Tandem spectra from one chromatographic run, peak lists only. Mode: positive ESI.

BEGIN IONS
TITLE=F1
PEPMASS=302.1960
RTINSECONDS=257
94.058 10
95.071 10
102.085 96
109.085 13
110.056 22
111.039 10
122.059 11
126.099 11
129.060 10
131.060 10
134.075 14
142.063 11
222.852 10
275.110 11
283.109 11
287.104 19
300.094 11
302.193 100
END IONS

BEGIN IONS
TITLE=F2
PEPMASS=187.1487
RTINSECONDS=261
89.032 16
90.035 12
93.077 7
97.044 14
98.056 14
99.013 13
100.040 12
102.049 100
103.051 26
111.085 21
112.034 21
115.052 17
116.045 32
123.040 17
128.102 65
129.014 7
129.111 7
130.059 15
END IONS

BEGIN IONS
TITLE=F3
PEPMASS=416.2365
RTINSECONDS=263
104.046 3
108.044 6
109.078 5
110.053 12
111.041 3
118.091 6
123.984 3
126.097 12
146.058 6
154.091 5
245.162 4
257.159 3
279.077 4
354.089 3
377.042 5
398.229 4
399.218 6
416.239 100
END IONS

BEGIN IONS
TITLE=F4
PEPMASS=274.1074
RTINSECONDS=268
78.944 12
96.052 12
99.033 12
106.038 12
107.046 37
108.040 15
115.055 16
116.063 14
129.093 12
130.064 100
131.069 13
136.975 14
143.073 19
145.110 16
158.056 31
258.139 17
259.130 15
272.090 20
END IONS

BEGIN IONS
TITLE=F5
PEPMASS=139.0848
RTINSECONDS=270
93.055 11
95.059 16
96.072 12
108.068 15
108.951 7
109.072 100
121.074 68
122.069 13
123.039 5
END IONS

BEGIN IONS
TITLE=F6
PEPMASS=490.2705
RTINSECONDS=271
107.049 18
108.093 13
110.055 19
111.046 17
118.086 17
211.101 12
262.900 12
271.052 13
277.116 100
278.123 24
279.113 40
287.083 15
363.216 14
388.128 15
428.126 15
452.110 12
452.259 13
460.145 13
END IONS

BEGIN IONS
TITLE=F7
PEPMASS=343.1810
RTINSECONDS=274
97.071 58
98.978 23
100.072 30
106.066 26
109.089 19
110.075 27
112.063 19
126.123 24
127.046 20
183.155 20
254.102 21
279.169 25
284.050 33
298.200 22
325.168 100
326.160 64
341.140 44
341.251 48
END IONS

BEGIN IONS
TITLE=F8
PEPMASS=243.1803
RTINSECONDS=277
97.004 7
98.069 7
102.085 100
103.048 13
107.066 10
108.059 8
112.022 17
113.026 64
115.041 9
116.047 10
119.057 6
123.119 33
126.036 27
128.056 11
130.061 9
133.079 7
137.041 7
144.045 15
END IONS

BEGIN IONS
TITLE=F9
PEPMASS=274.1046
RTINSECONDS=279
98.057 5
107.046 10
108.062 4
115.049 16
117.056 9
118.029 5
120.041 3
130.063 8
137.052 7
142.073 4
143.076 22
144.079 9
154.065 3
192.922 3
256.102 10
257.090 6
272.080 11
274.107 100
END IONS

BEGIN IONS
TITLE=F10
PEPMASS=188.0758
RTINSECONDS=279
89.035 18
91.048 24
97.015 36
98.014 20
99.024 40
102.048 32
103.055 20
104.053 34
106.066 100
107.076 70
112.020 19
116.042 24
117.055 31
129.039 36
138.031 18
139.042 31
140.049 24
152.055 20
END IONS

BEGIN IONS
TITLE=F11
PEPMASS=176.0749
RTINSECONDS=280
92.047 5
97.078 6
102.044 8
103.051 84
104.053 11
105.057 12
106.074 6
107.002 5
108.076 6
114.966 6
119.064 9
121.069 6
130.065 100
131.059 19
133.070 11
136.047 11
137.054 6
158.056 16
END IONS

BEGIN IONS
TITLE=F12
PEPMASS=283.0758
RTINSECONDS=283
100.072 9
103.062 8
106.057 9
107.050 17
108.050 27
109.092 8
117.057 16
118.062 16
119.060 8
120.070 9
122.078 17
125.037 11
130.063 100
137.052 8
143.066 16
160.069 18
268.119 9
281.122 17
END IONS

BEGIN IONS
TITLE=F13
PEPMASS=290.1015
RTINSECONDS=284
87.891 6
95.081 7
103.052 8
114.055 5
115.050 10
130.064 100
131.083 7
132.052 6
134.077 6
143.075 15
144.049 6
158.052 14
159.066 31
160.059 8
262.083 6
271.053 13
272.109 9
275.046 8
END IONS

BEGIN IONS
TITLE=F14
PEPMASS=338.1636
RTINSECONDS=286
91.053 5
93.046 5
95.053 4
105.070 5
106.068 25
107.060 5
108.074 8
109.026 5
122.058 8
130.067 7
133.045 4
152.076 10
206.039 5
249.092 5
306.055 5
318.035 5
336.158 8
338.168 100
END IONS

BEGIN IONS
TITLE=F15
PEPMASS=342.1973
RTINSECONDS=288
98.092 8
99.085 6
109.079 16
110.056 13
111.107 7
118.072 6
121.069 7
123.096 8
126.086 6
130.062 7
154.094 9
180.095 5
295.076 6
324.187 25
325.173 30
326.163 8
340.113 9
342.199 100
END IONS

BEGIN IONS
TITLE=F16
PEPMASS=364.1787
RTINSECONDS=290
98.054 4
104.063 4
115.039 4
117.919 3
119.041 3
131.054 3
144.074 3
276.020 3
281.089 3
301.115 3
302.119 6
304.209 4
307.093 3
309.228 4
346.165 6
348.120 6
362.126 15
364.180 100
END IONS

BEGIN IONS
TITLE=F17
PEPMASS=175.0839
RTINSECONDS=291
91.050 13
93.070 7
95.058 6
102.043 14
103.053 70
104.056 12
107.060 2
112.017 6
114.035 9
115.039 9
117.051 5
118.095 5
129.053 12
130.066 100
133.060 4
135.055 4
138.036 6
158.064 6
END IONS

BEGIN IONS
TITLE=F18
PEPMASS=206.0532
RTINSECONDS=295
94.059 11
101.034 5
105.037 20
106.038 100
110.060 12
113.036 7
117.062 14
119.050 15
120.045 7
124.024 8
128.072 8
130.064 14
132.035 11
133.041 41
137.048 7
153.093 6
163.010 6
191.022 8
END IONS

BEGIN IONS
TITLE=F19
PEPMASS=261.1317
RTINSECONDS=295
96.035 13
100.068 18
101.048 14
105.098 13
116.058 18
117.053 9
118.034 13
121.065 13
123.102 16
126.033 28
130.056 22
131.060 9
139.083 17
146.056 22
158.064 9
174.078 13
259.131 11
261.128 100
END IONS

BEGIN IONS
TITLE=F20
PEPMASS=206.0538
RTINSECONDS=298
92.030 3
94.033 8
103.044 7
104.039 11
105.027 31
106.036 100
107.053 6
108.047 7
109.996 4
117.053 12
119.032 6
126.058 3
131.069 5
132.046 13
133.053 27
155.057 3
160.076 8
192.037 4
END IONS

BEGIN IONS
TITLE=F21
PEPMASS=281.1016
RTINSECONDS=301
91.048 30
103.046 35
106.074 21
107.049 30
112.043 21
116.060 20
120.074 18
122.071 30
128.062 28
130.063 46
131.051 37
132.062 18
136.039 23
156.081 18
263.091 100
264.095 20
265.098 17
279.120 19
END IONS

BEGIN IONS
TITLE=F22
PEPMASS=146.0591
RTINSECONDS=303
89.033 100
91.048 66
92.056 22
104.045 58
106.065 31
113.022 49
114.024 33
117.056 17
119.946 7
END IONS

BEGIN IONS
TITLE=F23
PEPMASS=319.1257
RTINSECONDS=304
115.053 3
122.031 3
124.039 3
130.069 5
156.100 3
158.062 5
189.033 3
255.111 4
267.089 3
270.056 3
288.050 4
299.105 5
301.124 13
302.121 17
303.120 5
305.088 3
317.152 10
319.128 100
END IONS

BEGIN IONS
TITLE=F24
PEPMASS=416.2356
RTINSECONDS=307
98.085 5
100.064 5
107.060 6
118.072 4
124.084 7
136.098 7
154.112 6
269.118 6
281.080 6
301.112 5
303.696 5
361.192 6
371.016 5
381.097 6
387.155 5
398.210 7
414.152 12
416.237 100
END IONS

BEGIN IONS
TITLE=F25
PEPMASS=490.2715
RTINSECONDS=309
124.076 5
126.089 5
181.080 4
291.061 4
302.054 4
305.123 5
348.985 5
352.940 5
354.106 7
398.098 5
444.124 5
457.167 4
472.151 6
472.283 9
473.180 8
473.299 4
488.205 7
490.273 100
END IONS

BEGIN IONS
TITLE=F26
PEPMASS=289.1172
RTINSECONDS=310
91.052 3
103.059 2
104.051 10
108.040 2
117.043 3
118.065 9
120.050 2
128.042 4
130.063 7
132.077 2
146.061 100
147.059 4
158.064 3
160.074 3
271.105 5
273.121 2
287.126 2
289.117 17
END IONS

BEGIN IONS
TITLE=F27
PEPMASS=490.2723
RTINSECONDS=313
96.047 53
112.099 53
126.093 55
266.021 70
277.101 56
286.119 54
294.137 49
295.169 55
299.093 70
303.124 53
360.249 52
383.076 54
397.096 59
397.275 55
398.244 63
472.255 100
474.176 79
488.243 56
END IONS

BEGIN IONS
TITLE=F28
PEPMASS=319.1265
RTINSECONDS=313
99.025 2
128.063 1
142.068 3
146.056 3
182.082 3
183.090 1
265.099 4
266.102 3
278.109 2
281.099 2
283.094 3
299.102 8
300.115 4
301.120 23
302.124 6
303.127 3
317.125 3
319.127 100
END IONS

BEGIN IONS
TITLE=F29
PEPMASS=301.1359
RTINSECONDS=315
89.056 10
102.033 14
103.049 26
104.979 10
105.060 19
106.027 10
109.074 12
117.065 11
130.062 37
136.106 10
144.079 54
146.967 12
149.049 13
162.065 11
283.111 18
285.141 16
299.132 15
301.137 100
END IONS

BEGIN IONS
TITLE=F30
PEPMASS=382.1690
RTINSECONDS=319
91.053 11
96.046 16
99.038 11
101.028 12
107.045 18
130.067 45
131.090 14
148.077 11
260.085 15
265.087 21
275.108 12
279.104 11
305.077 14
307.079 12
324.102 11
364.173 26
380.233 15
382.170 100
END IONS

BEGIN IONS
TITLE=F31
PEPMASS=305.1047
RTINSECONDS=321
91.049 2
97.005 2
105.048 2
107.046 3
108.068 2
111.023 2
113.051 2
122.073 5
123.076 15
124.081 4
125.079 2
261.094 2
277.112 53
278.117 10
279.103 2
287.095 2
288.092 3
305.106 100
END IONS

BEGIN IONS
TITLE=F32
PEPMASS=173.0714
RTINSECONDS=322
91.049 18
92.053 5
95.056 10
101.038 6
102.044 100
103.046 22
104.119 3
105.047 6
115.046 4
120.047 9
126.042 8
128.043 21
129.054 49
130.058 28
133.048 4
146.062 8
155.064 7
159.061 7
END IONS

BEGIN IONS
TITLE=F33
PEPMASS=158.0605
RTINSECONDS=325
95.062 28
96.100 25
98.056 13
102.043 100
103.046 29
104.056 27
128.047 44
129.038 13
130.074 50
END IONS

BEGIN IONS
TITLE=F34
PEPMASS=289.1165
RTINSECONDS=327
92.928 3
103.062 3
104.073 3
105.071 3
110.060 4
111.051 3
115.053 4
116.055 4
123.111 3
130.091 3
139.092 3
182.083 7
195.086 3
253.107 3
271.112 32
272.119 6
273.095 4
287.150 100
END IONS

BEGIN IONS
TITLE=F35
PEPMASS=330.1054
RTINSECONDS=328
97.049 27
98.984 32
110.057 70
111.107 27
122.069 28
123.085 34
130.062 100
136.038 30
137.043 55
148.061 42
158.050 76
269.008 34
272.065 26
279.043 26
281.097 29
282.109 34
311.099 27
328.102 32
END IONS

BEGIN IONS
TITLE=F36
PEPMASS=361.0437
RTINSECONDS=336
102.084 17
114.070 19
140.985 18
262.116 25
278.110 23
296.108 19
298.143 18
299.116 34
305.064 18
315.035 23
332.050 30
333.055 100
334.090 33
339.097 35
343.140 18
344.103 20
345.149 39
359.139 31
END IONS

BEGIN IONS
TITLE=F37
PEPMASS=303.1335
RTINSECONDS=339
98.058 7
106.088 3
107.054 4
108.059 3
115.062 4
133.080 3
136.067 3
143.066 4
144.053 5
257.108 3
261.124 12
267.116 9
270.090 3
285.121 100
286.125 39
287.120 5
301.126 6
303.135 69
END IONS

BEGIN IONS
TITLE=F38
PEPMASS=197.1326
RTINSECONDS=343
95.056 8
97.066 12
98.052 100
100.073 92
101.072 16
103.048 9
106.062 10
109.082 11
110.052 10
117.051 10
124.111 61
125.080 10
127.077 17
139.120 12
141.176 13
154.076 16
169.138 29
197.129 13
END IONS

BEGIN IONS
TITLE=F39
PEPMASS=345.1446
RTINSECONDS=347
94.065 18
103.047 16
122.077 14
130.062 34
144.078 26
153.065 15
154.066 17
200.090 24
285.115 14
300.088 29
301.132 20
325.148 21
326.154 36
328.084 16
329.090 19
335.094 19
343.158 100
345.144 44
END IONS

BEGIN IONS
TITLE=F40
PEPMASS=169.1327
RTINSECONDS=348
89.033 14
95.978 4
96.125 2
107.071 10
108.150 2
109.974 7
110.079 2
114.076 13
114.959 5
115.052 100
116.055 20
120.983 2
122.094 9
123.093 6
124.076 11
141.055 12
141.145 2
167.085 8
END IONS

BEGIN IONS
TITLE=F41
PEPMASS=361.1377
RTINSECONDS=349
103.030 41
122.077 40
123.081 76
125.068 40
154.068 39
181.080 100
182.080 37
265.087 40
277.115 43
281.099 95
297.107 64
299.101 49
324.130 52
339.120 53
342.154 57
344.157 59
359.115 67
359.219 61
END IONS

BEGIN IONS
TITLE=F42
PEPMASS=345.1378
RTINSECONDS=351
121.024 10
125.074 9
129.059 9
130.066 13
134.060 7
137.053 8
144.072 9
254.007 7
256.115 9
261.079 9
276.153 8
279.261 8
283.092 10
304.116 9
320.202 7
326.100 18
329.116 9
343.145 100
END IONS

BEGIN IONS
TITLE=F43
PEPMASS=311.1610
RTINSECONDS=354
91.046 32
93.038 32
96.038 55
109.071 51
110.088 40
135.053 33
137.043 51
156.046 40
160.040 35
261.932 38
265.049 37
267.084 59
276.117 69
278.164 35
293.185 35
295.123 35
295.302 37
309.062 100
END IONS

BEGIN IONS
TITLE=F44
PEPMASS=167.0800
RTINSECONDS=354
94.058 48
115.053 55
117.051 36
119.059 50
121.067 45
122.056 100
124.056 27
131.064 55
END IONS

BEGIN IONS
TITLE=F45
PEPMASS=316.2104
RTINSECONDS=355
94.032 3
102.088 100
103.094 6
104.089 5
105.069 8
115.049 5
130.061 9
133.049 4
158.052 8
169.090 6
252.105 4
255.110 11
285.109 6
289.020 4
297.123 5
298.088 7
299.112 8
314.151 7
END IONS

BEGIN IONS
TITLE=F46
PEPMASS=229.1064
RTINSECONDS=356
100.034 15
107.049 72
108.055 11
109.052 14
115.055 100
116.048 23
118.061 24
121.074 31
124.075 53
129.063 13
130.066 27
136.083 25
140.041 17
154.066 53
155.076 25
182.081 48
211.086 17
212.098 14
END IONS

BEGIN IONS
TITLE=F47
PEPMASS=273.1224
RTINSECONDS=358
95.044 2
107.049 6
108.057 3
115.054 23
119.029 3
130.062 5
131.061 2
133.069 3
137.049 7
158.066 3
167.074 3
169.074 7
195.087 7
255.111 12
256.113 10
257.153 3
271.107 60
273.123 100
END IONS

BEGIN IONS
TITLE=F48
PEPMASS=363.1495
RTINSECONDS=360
102.094 10
103.050 17
118.063 14
149.014 11
259.135 10
268.175 15
278.074 12
281.080 16
285.125 15
294.095 11
316.088 11
317.115 13
322.110 13
343.132 13
344.153 11
346.151 12
361.161 51
363.153 100
END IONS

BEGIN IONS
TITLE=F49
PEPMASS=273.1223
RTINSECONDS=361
103.046 1
108.064 3
112.039 1
115.054 15
116.054 2
124.058 1
130.066 6
140.050 2
142.067 2
154.068 4
168.076 2
169.066 1
182.089 1
193.144 1
255.120 15
256.111 3
271.115 9
273.120 100
END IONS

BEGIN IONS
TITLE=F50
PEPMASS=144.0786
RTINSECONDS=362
103.053 26
112.017 100
113.029 69
127.965 11
END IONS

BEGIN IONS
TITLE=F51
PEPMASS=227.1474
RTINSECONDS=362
91.051 10
95.011 9
104.048 10
113.070 73
114.045 17
115.057 100
117.057 12
128.050 17
129.062 14
130.068 17
136.112 8
140.046 21
141.050 17
154.068 78
155.066 9
181.077 30
182.082 38
211.083 26
END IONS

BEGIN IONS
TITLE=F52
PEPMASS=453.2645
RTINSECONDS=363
86.053 22
113.065 100
114.060 30
136.110 32
227.141 37
273.113 18
298.122 22
301.070 18
315.163 26
316.002 19
325.149 22
333.165 19
368.152 22
415.223 21
433.164 29
436.196 25
437.183 37
440.380 26
END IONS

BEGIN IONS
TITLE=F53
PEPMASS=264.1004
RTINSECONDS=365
91.055 3
97.006 2
103.051 3
104.044 2
107.050 10
115.053 14
116.062 4
117.058 1
121.029 2
126.031 4
129.058 3
130.064 6
143.072 15
144.088 3
159.074 2
218.083 1
262.130 2
264.101 100
END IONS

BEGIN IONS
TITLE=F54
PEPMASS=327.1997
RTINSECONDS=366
99.050 55
103.049 97
107.047 79
113.095 63
123.086 68
169.078 65
171.081 57
264.151 65
265.087 56
279.136 65
283.111 55
284.115 100
287.121 76
293.194 62
297.091 82
310.159 53
320.076 58
325.149 99
END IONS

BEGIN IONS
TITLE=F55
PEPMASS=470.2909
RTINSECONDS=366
108.072 57
115.057 57
120.095 51
123.046 49
132.082 53
146.062 46
259.061 51
284.061 59
291.246 47
296.081 51
300.098 47
322.076 59
343.130 47
351.064 53
363.125 49
369.096 53
393.219 66
468.153 100
END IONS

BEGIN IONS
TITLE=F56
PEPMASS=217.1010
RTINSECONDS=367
91.050 40
99.040 12
103.051 30
104.051 17
107.052 16
115.058 24
117.057 52
118.064 19
119.044 9
128.046 9
130.062 22
131.066 10
132.082 15
133.052 16
142.076 12
143.074 19
144.077 100
146.058 9
END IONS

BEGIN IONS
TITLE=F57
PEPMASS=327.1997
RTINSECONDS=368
109.064 29
115.066 21
130.089 25
140.055 31
147.087 42
154.073 21
156.062 23
158.070 21
245.106 21
263.096 27
266.128 23
268.095 30
283.103 21
298.078 23
300.094 22
305.119 36
310.124 42
325.131 100
END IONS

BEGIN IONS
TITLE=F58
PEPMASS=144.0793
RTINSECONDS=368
112.022 100
113.024 39
126.033 96
END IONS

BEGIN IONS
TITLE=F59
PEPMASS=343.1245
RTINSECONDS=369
89.054 3
106.054 3
109.041 3
133.085 19
154.065 5
181.073 3
253.110 5
269.119 4
273.080 3
279.112 3
282.130 4
283.174 7
309.215 5
324.103 6
325.115 5
327.200 100
328.212 7
341.124 7
END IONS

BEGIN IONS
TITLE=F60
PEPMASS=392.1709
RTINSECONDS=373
103.046 20
110.065 26
119.074 24
133.082 19
149.028 41
256.063 20
261.111 33
287.139 27
294.089 28
329.090 25
331.072 23
345.106 30
359.161 27
374.169 32
376.125 41
377.107 22
390.143 60
392.167 100
END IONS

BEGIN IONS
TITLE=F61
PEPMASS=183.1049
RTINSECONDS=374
89.032 51
92.056 46
97.063 55
98.064 61
99.044 46
102.041 96
104.063 74
105.038 52
108.036 89
109.007 100
109.073 53
110.065 48
114.040 80
123.999 59
137.075 87
138.089 70
164.022 92
165.114 53
END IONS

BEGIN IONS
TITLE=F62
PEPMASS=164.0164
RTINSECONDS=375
91.045 13
94.064 26
105.069 100
106.002 6
106.068 27
112.097 16
117.065 28
131.035 31
142.068 31
END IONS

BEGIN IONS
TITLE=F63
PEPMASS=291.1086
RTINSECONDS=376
104.049 22
107.053 31
109.080 26
115.052 49
116.063 49
119.082 22
128.050 23
137.052 21
143.074 100
144.084 49
146.064 20
194.069 26
260.749 19
271.108 83
272.075 30
273.136 22
276.115 40
289.173 35
END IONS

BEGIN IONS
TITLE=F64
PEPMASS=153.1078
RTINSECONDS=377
93.056 43
97.066 39
99.009 33
107.057 100
108.059 90
112.052 41
119.095 18
119.152 6
120.062 58
122.079 48
123.088 98
125.079 50
135.101 57
136.090 37
136.160 11
136.959 10
145.950 5
END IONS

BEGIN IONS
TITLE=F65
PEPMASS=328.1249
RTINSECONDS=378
96.036 15
107.050 10
121.046 11
123.083 14
124.016 11
129.056 48
130.065 27
131.077 13
133.057 14
150.050 11
270.005 10
283.128 12
294.128 10
299.209 18
309.190 16
310.077 13
326.126 22
328.122 100
END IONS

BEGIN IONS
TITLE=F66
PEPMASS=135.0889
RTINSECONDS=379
90.988 12
91.049 100
92.062 47
110.029 20
END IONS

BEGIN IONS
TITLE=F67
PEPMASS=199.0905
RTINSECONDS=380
103.053 25
115.050 16
117.055 14
126.043 46
127.052 100
128.049 97
129.048 41
130.055 12
141.053 9
145.061 13
146.063 8
153.057 42
154.064 84
155.061 95
156.065 10
179.066 10
181.077 71
199.091 8
END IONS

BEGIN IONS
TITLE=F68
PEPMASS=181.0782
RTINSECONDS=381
91.057 29
93.067 13
95.062 17
99.018 15
102.040 15
103.051 55
104.053 14
107.063 25
109.052 21
113.976 16
115.053 34
117.052 17
121.065 100
123.066 25
127.060 25
128.046 21
129.048 14
155.063 21
END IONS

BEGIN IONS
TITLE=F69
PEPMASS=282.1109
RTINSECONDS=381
99.022 9
115.052 7
118.048 4
120.049 5
121.047 21
135.042 5
140.039 4
154.071 6
220.007 4
232.053 4
237.102 6
255.106 7
263.156 4
264.085 40
264.880 6
265.096 100
266.099 37
268.090 5
END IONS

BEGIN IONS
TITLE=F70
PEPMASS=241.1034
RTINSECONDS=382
103.049 7
106.068 5
112.044 3
114.044 7
115.054 100
116.055 7
117.052 9
127.048 6
140.047 8
141.058 10
142.066 6
143.078 4
153.050 3
154.068 7
168.066 9
169.069 15
181.075 7
241.101 20
END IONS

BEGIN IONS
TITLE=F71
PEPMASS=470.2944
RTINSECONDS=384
92.057 42
104.052 39
108.043 32
124.113 100
130.063 60
152.048 37
181.080 37
182.097 40
228.133 51
277.130 34
310.117 36
327.116 36
337.146 34
349.138 35
359.164 48
366.114 37
408.270 36
468.249 33
END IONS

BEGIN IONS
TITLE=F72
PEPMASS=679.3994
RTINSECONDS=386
97.053 12
147.047 25
286.137 15
315.109 13
330.142 23
349.228 12
381.150 12
409.091 12
433.195 13
439.124 14
452.222 13
453.271 100
454.133 18
454.256 40
457.166 12
496.089 12
619.251 11
663.144 12
END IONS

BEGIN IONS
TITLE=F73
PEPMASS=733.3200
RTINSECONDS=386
281.054 9
285.094 4
299.065 17
322.083 4
341.065 9
364.089 6
365.098 5
463.122 7
489.174 6
504.188 5
505.180 9
506.178 100
507.184 83
508.187 24
524.187 17
525.192 5
548.214 13
549.217 4
END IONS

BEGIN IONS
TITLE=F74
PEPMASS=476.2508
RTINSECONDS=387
91.046 30
96.075 34
113.061 30
130.037 34
140.993 32
142.062 32
242.747 36
249.126 100
273.062 37
288.151 34
300.124 55
310.123 29
323.157 33
344.090 39
359.280 32
426.094 30
473.189 33
474.162 29
END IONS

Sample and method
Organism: Bacteria (unidentified marine isolate)
MS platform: micrOTOF-Q II
Extract: ethyl acetate
Insecticidal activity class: C
Medium: A1 liquid medium
Material: bacterial culture extract
Method: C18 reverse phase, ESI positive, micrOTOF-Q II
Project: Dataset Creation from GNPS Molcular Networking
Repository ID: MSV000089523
